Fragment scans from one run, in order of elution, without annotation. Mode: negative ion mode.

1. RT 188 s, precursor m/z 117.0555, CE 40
99.9257 100
100.9258 3

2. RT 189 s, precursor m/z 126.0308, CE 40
61.0027 13
126.0307 100

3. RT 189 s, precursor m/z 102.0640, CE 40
59.0136 39
73.0295 100
102.0640 90

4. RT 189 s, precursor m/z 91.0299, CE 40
59.9671 6
74.9907 100
91.0287 12

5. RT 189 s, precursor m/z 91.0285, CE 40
59.9671 5
74.9907 100
91.0288 11

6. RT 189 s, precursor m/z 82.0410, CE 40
65.6292 34
82.0408 100

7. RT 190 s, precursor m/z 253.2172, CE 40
233.4248 4
253.2174 100

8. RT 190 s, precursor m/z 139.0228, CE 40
73.8937 5
78.9590 30
79.9575 4
94.9902 14
96.9600 6
108.0208 4
109.0248 48
111.0089 10
111.9373 8
112.9379 19
113.9349 15
115.9209 20
139.0241 100

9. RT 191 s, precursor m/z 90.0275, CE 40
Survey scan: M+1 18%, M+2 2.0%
72.0170 3
74.9908 2
84.0203 2
88.0121 3
90.0277 100

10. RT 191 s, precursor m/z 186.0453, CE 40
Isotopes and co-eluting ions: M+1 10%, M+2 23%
71.0137 3
82.8758 2
99.9252 2
100.1375 2
114.0243 67
115.0207 22
139.9314 4
145.0765 2
150.0293 2
186.0455 100

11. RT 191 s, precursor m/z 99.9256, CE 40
58.0296 22
99.9257 100

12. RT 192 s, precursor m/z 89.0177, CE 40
53.8310 35
71.0134 100
72.6217 39
87.0085 82

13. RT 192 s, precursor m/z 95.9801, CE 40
76.9698 2
77.9695 100
78.9590 11
95.9802 41

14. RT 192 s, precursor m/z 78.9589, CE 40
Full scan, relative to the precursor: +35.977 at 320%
78.9189 5
78.9590 100
79.0300 1

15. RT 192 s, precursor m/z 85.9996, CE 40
85.9995 100
86.0248 5
86.0322 1
86.0610 1

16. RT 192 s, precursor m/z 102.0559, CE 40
59.0137 7
73.0293 53
84.0454 6
95.0140 4
102.0557 100

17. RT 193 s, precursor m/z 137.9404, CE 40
91.0186 2
92.0266 2
108.0216 100
111.9374 59
137.9404 32

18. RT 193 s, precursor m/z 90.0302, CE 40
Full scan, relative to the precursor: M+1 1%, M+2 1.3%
72.0170 3
74.9907 2
88.0122 3
90.0277 100

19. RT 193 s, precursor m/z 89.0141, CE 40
71.0139 100
87.0086 66

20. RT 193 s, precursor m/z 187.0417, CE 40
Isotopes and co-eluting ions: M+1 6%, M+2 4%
71.0138 3
115.0206 58
187.0418 100

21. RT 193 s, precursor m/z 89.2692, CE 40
70.0602 38
71.0137 100
87.0087 70

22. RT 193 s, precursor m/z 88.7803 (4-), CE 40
51.3226 26
58.4817 21
64.5579 23
71.0138 100
86.0562 26
87.0086 29
130.7119 26
209.6438 26
252.7331 25
340.7640 26

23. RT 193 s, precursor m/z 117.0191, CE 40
99.9257 100

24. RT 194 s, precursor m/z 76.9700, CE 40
59.9671 2
59.9850 2
76.9700 100

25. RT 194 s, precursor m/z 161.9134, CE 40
115.9206 100
144.8909 3
161.9131 18

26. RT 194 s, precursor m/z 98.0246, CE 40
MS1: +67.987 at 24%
70.0296 5
88.0261 3
98.0247 100

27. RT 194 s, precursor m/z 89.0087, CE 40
71.0137 100
87.0083 67

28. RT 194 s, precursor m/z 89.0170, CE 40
71.0138 100
73.7799 43
87.0090 59

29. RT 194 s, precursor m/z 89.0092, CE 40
71.0138 100
87.0087 87

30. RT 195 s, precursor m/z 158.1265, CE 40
57.0043 2
75.9984 2
78.9386 2
78.9587 4
97.0655 3
115.0768 3
125.9287 4
150.0931 2
158.1267 100

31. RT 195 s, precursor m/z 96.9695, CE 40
78.9590 100
78.9666 18
96.9696 18

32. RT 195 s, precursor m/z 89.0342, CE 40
56.2489 43
61.0655 41
71.0139 100

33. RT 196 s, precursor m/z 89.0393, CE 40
71.0138 100
83.0415 40
87.0088 89

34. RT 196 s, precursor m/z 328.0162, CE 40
99.9256 3
116.9285 100

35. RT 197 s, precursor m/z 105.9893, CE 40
59.9963 100
64.0189 9
65.0144 11
78.9589 59
105.9891 14

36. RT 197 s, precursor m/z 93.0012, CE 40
65.0395 25
73.0115 51
74.9906 100
76.9876 59
93.0015 37

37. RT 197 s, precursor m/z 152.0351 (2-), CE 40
72.1455 1
74.0244 6
78.9589 1
80.9650 2
90.9230 4
108.9336 3
112.7052 1
122.0374 24
137.0198 7
152.0347 100
153.9672 4
180.1719 1
233.3863 2
261.8518 1

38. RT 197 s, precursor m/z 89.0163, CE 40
56.0182 39
71.0137 100
87.0086 68

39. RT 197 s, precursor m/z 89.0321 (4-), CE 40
50.4160 40
54.0482 33
63.5044 43
71.0138 100
73.3211 39
87.0086 79
100.3258 43
120.1872 40
120.2255 38
224.6690 39

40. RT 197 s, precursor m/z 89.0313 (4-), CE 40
59.0578 45
71.0137 100
80.3307 41
87.0086 84
97.5598 42
128.7991 36
142.4955 39
204.9727 40
215.1710 39

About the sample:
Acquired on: Thermo Q Exactive HF-X Orbitrap
Run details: method: data-dependent MS/MS, negative mode; run type: pooled QC; material: Brain; chromatography: HILIC; SeQuant ZIC- pHILIC (150 x 2.1mm,5um)
Project: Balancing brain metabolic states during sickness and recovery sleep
